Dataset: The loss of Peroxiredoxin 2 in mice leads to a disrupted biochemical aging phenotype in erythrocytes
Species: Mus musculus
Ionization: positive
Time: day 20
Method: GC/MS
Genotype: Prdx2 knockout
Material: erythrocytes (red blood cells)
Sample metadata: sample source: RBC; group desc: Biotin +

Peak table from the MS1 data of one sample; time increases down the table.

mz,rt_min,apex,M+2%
250.2,5.56,2.5e5,-
193.1,5.56,2.2e5,22
151.1,5.56,1.6e5,-
59.2,5.56,1.4e5,-
188.1,5.56,1.4e5,-
158.1,5.56,1.4e5,-
119.0,5.56,8.5e4,-
390.2,5.56,6.9e4,-
295.2,5.56,6.7e4,-
70.2,5.56,6.7e4,-
133.0,5.57,2.8e5,-
224.6,5.57,2.7e5,-
206.1,5.57,2.5e5,-
252.2,5.57,2.4e5,-
131.1,5.57,2.1e5,-
192.1,5.57,2.0e5,-
189.1,5.57,2.0e5,-
70.9,5.57,1.5e5,-
174.1,5.57,1.5e5,-
190.2,5.57,1.4e5,-
232.2,5.57,1.3e5,-
103.0,5.57,1.1e5,-
338.2,5.57,1.1e5,-
253.2,5.57,9.1e4,-
216.1,5.57,9.0e4,-
132.0,5.57,8.8e4,-
115.1,5.57,8.0e4,-
117.1,5.57,7.6e4,-
211.1,5.57,7.4e4,-
176.1,5.57,7.2e4,-
85.2,5.57,7.0e4,-
335.7,5.57,1.1e5,-
175.1,5.57,6.4e4,-
116.4,5.57,6.3e4,-
177.0,5.59,7.2e4,-
197.3,5.62,1.0e5,-
56.1,5.63,1.4e5,-
78.0,5.63,1.4e5,-
196.1,5.63,6.8e4,-
178.3,5.63,6.3e4,-
76.1,5.63,1.8e5,-
71.2,5.63,1.1e5,-
178.0,5.63,1.0e5,-
228.0,5.63,1.0e5,-
224.2,5.63,8.7e4,-
189.2,5.63,8.0e4,-
173.6,5.63,7.8e4,-
131.1,5.64,2.9e5,-
243.1,5.64,2.8e5,-
177.2,5.64,2.8e5,-
100.1,5.64,2.7e5,-
266.2,5.64,2.1e5,-
145.1,5.64,2.0e5,-
150.2,5.64,1.9e5,-
59.1,5.64,1.8e5,-
188.3,5.64,1.8e5,-
58.1,5.64,1.7e5,-
168.1,5.64,1.6e5,-
104.1,5.64,1.6e5,-
242.2,5.64,1.4e5,-
158.1,5.64,1.4e5,-
191.2,5.64,1.4e5,-
173.1,5.64,1.2e5,-
66.0,5.64,1.2e5,-
70.1,5.64,1.1e5,-
117.1,5.64,9.9e4,-
132.2,5.64,9.6e4,-
267.2,5.64,9.5e4,-
115.0,5.64,9.2e4,-
107.1,5.64,8.4e4,-
316.1,5.64,8.2e4,-
105.0,5.64,8.1e4,-
102.0,5.64,8.0e4,-
190.1,5.64,7.6e4,-
118.2,5.64,7.4e4,-
130.1,5.64,6.3e4,-
242.0,5.64,1.2e5,-
137.2,5.64,8.6e4,-
262.3,5.64,8.2e4,-
157.7,5.64,8.1e4,-
118.9,5.64,7.2e4,-
144.2,5.64,7.0e4,-
61.1,5.64,6.5e4,-
282.2,5.65,1.9e5,-
369.1,5.65,8.1e4,-
279.4,5.65,7.6e4,-
283.1,5.65,7.7e4,-
86.1,5.65,8.3e4,-
209.1,5.67,1.1e5,-
392.2,5.69,1.3e5,-
120.1,5.69,8.3e4,-
240.3,5.69,7.7e4,-
171.3,5.69,7.0e4,-
56.1,5.70,1.5e5,-
100.2,5.70,3.0e5,-
188.2,5.70,7.5e4,-
100.0,5.70,2.6e5,-
86.1,5.72,1.0e5,-
66.1,5.74,7.2e4,-
202.3,5.75,1.3e5,-
130.1,5.75,2.2e5,-
174.2,5.75,7.1e4,-
221.2,5.75,1.1e5,-
133.1,5.75,8.6e4,-
191.9,5.75,8.3e4,-
193.2,5.76,7.6e4,-
76.0,5.76,8.6e4,-
198.1,5.77,1.4e5,-
56.1,5.77,8.3e4,-
146.2,5.77,2.7e5,-
255.2,5.79,2.3e5,-
133.0,5.79,2.1e5,-
209.1,5.79,1.4e5,-
210.1,5.79,1.1e5,-
227.3,5.79,9.0e4,-
135.0,5.79,8.8e4,-
270.2,5.79,7.8e4,-
281.8,5.79,7.5e4,-
281.1,5.80,1.7e5,-
103.1,5.80,8.5e4,-
135.1,5.80,7.0e4,-
243.2,5.80,6.7e4,-
58.1,5.80,9.8e4,-
70.0,5.81,7.3e4,-
172.4,5.82,8.9e4,-
59.1,5.82,7.9e4,-
177.2,5.82,6.7e4,-
145.2,5.82,6.6e4,-
253.3,5.82,1.7e5,-
56.1,5.82,1.2e5,-
173.2,5.82,1.2e5,-
153.8,5.82,8.1e4,-
161.2,5.82,7.6e4,-
71.8,5.82,1.4e5,-
147.9,5.82,8.5e4,-
98.2,5.82,7.0e4,-
133.1,5.83,8.4e4,-
131.3,5.83,7.2e4,-
55.1,5.83,7.0e4,-
191.2,5.84,1.3e5,-
193.2,5.84,6.4e4,-
190.8,5.85,1.4e5,-
221.3,5.85,6.4e4,-
170.1,5.85,6.4e4,-
145.4,5.86,6.8e4,-
72.6,5.87,2.4e5,-
206.2,5.87,7.4e4,-
66.0,5.89,6.3e4,-
76.8,5.90,1.5e5,-
208.9,5.90,7.1e4,-
146.5,5.92,1.3e5,-
189.2,5.93,1.0e5,-
68.7,5.94,1.2e5,-
133.2,5.96,8.6e4,-
98.1,5.97,2.4e5,-
70.1,5.97,6.7e4,-
210.2,5.97,1.4e5,-
58.2,5.99,7.6e4,-
66.1,5.99,1.9e5,-
190.2,5.99,1.9e5,-
188.3,5.99,1.7e5,-
132.1,5.99,7.8e4,-
204.1,5.99,7.6e4,-
144.7,5.99,7.4e4,-
74.1,5.99,2.8e5,-
191.2,5.99,1.5e5,-
173.2,5.99,1.5e5,-
130.1,5.99,1.1e5,-
71.0,5.99,8.3e4,-
145.2,5.99,7.2e4,-
87.2,5.99,7.2e4,-
172.3,6.00,1.4e5,-
99.0,6.00,1.2e5,-
209.2,6.00,1.1e5,-
187.6,6.00,1.1e5,-
131.1,6.00,1.1e5,-
59.1,6.00,9.1e4,-
170.1,6.00,8.4e4,-
78.1,6.00,7.9e4,-
79.1,6.00,6.6e4,-
72.0,6.00,1.7e5,-
56.1,6.00,1.1e5,-
76.1,6.00,1.0e5,-
96.1,6.00,6.6e4,-
114.1,6.01,1.3e5,-
205.2,6.01,7.2e4,-
188.1,6.02,1.0e5,-
282.0,6.02,6.8e4,-
191.2,6.03,1.4e5,-
177.2,6.03,8.2e4,-
136.1,6.03,7.2e4,-
52.2,6.04,7.4e4,-
179.2,6.04,1.0e5,-
162.9,6.04,8.9e4,-
105.1,6.04,8.4e4,-
135.1,6.04,8.3e4,-
237.1,6.04,1.2e5,-
84.1,6.04,9.8e4,-
68.4,6.04,7.2e4,-
85.9,6.05,1.0e5,-
86.2,6.05,1.8e5,-
71.9,6.05,1.3e5,-
96.0,6.06,7.3e4,-
265.1,6.06,6.3e4,-
133.0,6.07,7.3e4,-
241.1,6.08,7.8e4,-
206.4,6.09,6.7e4,-
116.2,6.12,8.2e4,-
56.1,6.12,1.2e5,-
216.2,6.13,1.4e5,-
99.3,6.13,9.6e4,-
58.1,6.13,9.0e4,-
144.3,6.14,8.4e4,-
114.1,6.14,1.3e5,-
115.2,6.14,1.3e5,-
171.3,6.14,1.1e5,-
128.1,6.14,1.8e5,-
143.1,6.14,7.5e4,-
196.2,6.15,7.3e4,-
224.2,6.19,2.9e5,-
304.6,6.19,1.6e5,-
202.7,6.19,1.4e5,-
217.0,6.19,8.2e4,-
180.0,6.19,3.1e5,-
280.4,6.19,2.9e5,-
102.0,6.19,2.8e5,-
289.0,6.19,2.8e5,-
197.1,6.19,2.7e5,-
309.4,6.19,2.5e5,-
176.1,6.19,2.4e5,-
188.0,6.19,2.4e5,-
79.1,6.19,2.3e5,-
126.2,6.19,2.3e5,-
290.8,6.19,2.2e5,-
164.1,6.19,2.1e5,-
166.1,6.19,2.1e5,-
287.2,6.19,2.0e5,-
175.1,6.19,1.9e5,-
114.1,6.19,1.8e5,-
311.0,6.19,1.8e5,-
112.2,6.19,1.7e5,-
289.7,6.19,1.6e5,-
161.0,6.19,1.6e5,-
279.7,6.19,1.5e5,-
51.1,6.19,1.4e5,-
229.1,6.19,1.2e5,-
265.0,6.19,1.2e5,-
144.1,6.19,1.2e5,-
202.0,6.19,1.2e5,-
308.1,6.19,1.1e5,-
52.1,6.19,1.1e5,-
278.9,6.19,1.1e5,-
252.2,6.19,1.0e5,-
307.5,6.19,9.7e4,-
109.2,6.19,9.3e4,-
277.7,6.19,8.6e4,-
110.2,6.19,7.7e4,-
64.3,6.19,6.9e4,-
186.8,6.19,6.8e4,-
55.1,6.20,3.1e5,-
107.0,6.20,3.0e5,-
310.5,6.20,2.9e5,-
85.1,6.20,2.7e5,-
150.1,6.20,2.6e5,-
66.1,6.20,2.2e5,-
106.0,6.20,2.1e5,-
113.1,6.20,1.9e5,-
129.2,6.20,1.9e5,-
239.1,6.20,1.9e5,-
288.1,6.20,1.7e5,-
220.3,6.20,1.7e5,-
254.1,6.20,1.6e5,-
238.1,6.20,1.6e5,-
143.1,6.20,1.6e5,-
187.6,6.20,1.5e5,-
101.0,6.20,1.2e5,-
96.0,6.20,1.2e5,-
266.0,6.20,1.0e5,-
219.2,6.20,8.8e4,-
53.0,6.20,8.7e4,-
278.2,6.20,8.7e4,-
186.2,6.20,8.6e4,-
68.2,6.20,8.5e4,-
107.8,6.20,8.4e4,-
95.1,6.20,8.1e4,-
81.0,6.20,8.0e4,-
124.1,6.20,7.9e4,-
168.8,6.20,7.8e4,-
240.2,6.20,6.8e4,-
125.1,6.20,6.7e4,-
204.2,6.20,2.6e5,-
158.2,6.20,1.7e5,-
63.1,6.20,1.6e5,-
86.3,6.20,1.3e5,-
84.3,6.20,1.1e5,-
100.3,6.20,8.6e4,-
88.2,6.20,8.6e4,-
218.3,6.20,6.3e4,-
160.2,6.22,2.0e5,-
128.2,6.22,1.7e5,-
54.1,6.22,7.2e4,-
56.1,6.23,2.5e5,-
99.1,6.23,1.3e5,-
125.8,6.23,1.3e5,-
68.3,6.23,7.7e4,-
100.1,6.23,1.8e5,-
171.2,6.23,1.1e5,-
169.2,6.23,7.1e4,-
169.6,6.24,7.6e4,-
143.1,6.24,7.4e4,-
197.2,6.25,8.9e4,-
71.5,6.27,1.0e5,-
86.8,6.28,6.5e4,-
193.2,6.29,8.9e4,-
281.2,6.30,1.8e5,-
221.2,6.30,6.4e4,-
86.2,6.31,8.1e4,-
120.1,6.31,6.4e4,-
114.2,6.32,1.0e5,-
263.3,6.32,8.9e4,-
189.2,6.33,1.9e5,-
221.2,6.33,1.4e5,-
188.2,6.33,1.3e5,-
191.2,6.33,1.3e5,-
58.1,6.33,9.4e4,-
112.1,6.33,7.1e4,-
206.5,6.33,9.0e4,-
131.0,6.33,7.8e4,-
209.3,6.34,9.9e4,-
221.2,6.35,9.5e4,-
169.2,6.36,1.4e5,-
68.7,6.38,7.6e4,-
120.0,6.39,6.5e4,-
86.2,6.41,9.0e4,-
177.9,6.41,7.5e4,-
266.2,6.41,1.8e5,-
174.2,6.41,1.4e5,-
149.1,6.41,1.2e5,-
317.2,6.41,1.2e5,-
131.2,6.41,7.0e4,-
267.1,6.41,7.0e4,-
155.0,6.41,6.4e4,-
151.1,6.41,1.8e5,-
100.1,6.41,9.7e4,-
221.2,6.41,9.7e4,-
178.2,6.41,9.0e4,-
431.3,6.41,7.0e4,-
155.3,6.41,6.7e4,-
76.1,6.42,8.5e4,-
205.2,6.42,7.4e4,-
342.3,6.42,9.4e4,12
71.3,6.42,7.9e4,-
208.5,6.43,1.1e5,-
133.1,6.43,9.4e4,-
141.2,6.43,1.4e5,-
66.1,6.43,6.4e4,-
146.3,6.43,6.4e4,-
192.0,6.44,1.0e5,-
193.1,6.45,1.0e5,-
95.8,6.45,1.5e5,-
93.8,6.45,6.3e4,-
55.2,6.46,2.7e5,-
58.1,6.46,2.5e5,-
84.1,6.46,2.5e5,-
70.1,6.46,2.3e5,-
209.1,6.46,2.0e5,-
57.1,6.46,2.0e5,-
111.0,6.46,2.0e5,-
54.1,6.46,1.8e5,-
67.1,6.46,1.7e5,-
223.1,6.46,1.4e5,-
83.1,6.46,1.3e5,-
126.0,6.46,8.5e4,-
166.6,6.46,7.9e4,-
81.2,6.46,7.8e4,-
152.3,6.46,7.6e4,-
71.1,6.46,7.5e4,-
127.1,6.46,7.3e4,-
222.3,6.46,6.6e4,-
82.1,6.46,3.0e5,-
96.2,6.46,2.4e5,-
195.1,6.46,2.1e5,-
97.2,6.46,1.7e5,-
429.2,6.46,1.3e5,19
110.1,6.46,1.3e5,-
343.1,6.46,1.3e5,-
148.3,6.46,1.2e5,-
78.0,6.46,1.1e5,-
188.1,6.46,9.5e4,-
95.1,6.46,7.1e4,-
149.2,6.46,6.4e4,-
325.0,6.46,8.6e4,-
131.1,6.47,6.4e4,-
206.5,6.48,7.8e4,-
191.1,6.48,9.4e4,-
267.1,6.48,6.4e4,-
299.1,6.50,1.2e5,-
86.2,6.50,1.1e5,-
205.3,6.50,9.1e4,-
133.4,6.50,6.4e4,-
